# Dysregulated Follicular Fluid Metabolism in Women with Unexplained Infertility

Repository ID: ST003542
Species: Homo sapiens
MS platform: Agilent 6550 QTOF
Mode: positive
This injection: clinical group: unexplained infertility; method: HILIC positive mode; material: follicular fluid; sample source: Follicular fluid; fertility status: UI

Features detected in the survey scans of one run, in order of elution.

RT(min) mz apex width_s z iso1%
7.12 337.1083 5.4e4 17 1 13
7.12 176.0900 5.4e4 17 - -
7.12 216.1213 5.4e4 17 1 14
7.17 381.0775 2.3e5 30 1 11
7.17 360.1482 1.6e5 24 1 11
7.17 353.0821 4.5e4 17 1 12
7.17 325.1123 2.5e4 48 - -
7.23 258.1088 2.5e6 14 1 8
7.23 104.1060 3.0e5 14 - -
7.23 184.0716 3.7e4 14 - -
7.23 446.1837 3.5e4 11 - -
7.30 324.1633 9.8e4 14 1 14
7.30 520.2202 3.7e4 14 - -
7.30 104.0694 3.7e4 14 - -
7.30 222.0958 3.6e4 24 - -
7.30 306.1519 2.2e4 14 - -
7.35 236.1113 2.6e5 14 1 8
7.35 218.1010 2.4e5 14 1 9
7.35 239.1046 1.3e5 14 - -
7.35 204.0849 5.6e4 28 1 10
7.35 176.1015 5.6e4 10 - -
7.35 229.1161 2.0e4 17 - -
7.41 217.1280 2.3e5 14 - -
7.41 124.0381 1.8e5 14 - -
7.47 227.0801 2.2e5 41 1 13
7.47 186.1112 9.1e4 14 - -
7.47 249.1427 5.1e4 14 - -
7.47 504.1888 4.8e4 20 1 19
7.47 367.1184 4.3e4 14 - -
7.47 307.1501 2.5e4 20 - -
7.52 164.0902 2.6e4 14 - -
7.58 455.1140 3.5e5 20 1 14
7.58 439.1399 2.9e5 20 1 15
7.58 434.1840 5.6e4 17 1 17
7.58 255.1057 3.7e4 17 - -
7.58 417.1582 2.9e4 17 1 19
7.58 497.1440 2.2e4 24 1 19
7.64 234.0959 3.4e5 26 1 9
7.64 252.1061 1.0e5 26 - -
7.64 216.0850 7.5e4 26 1 10
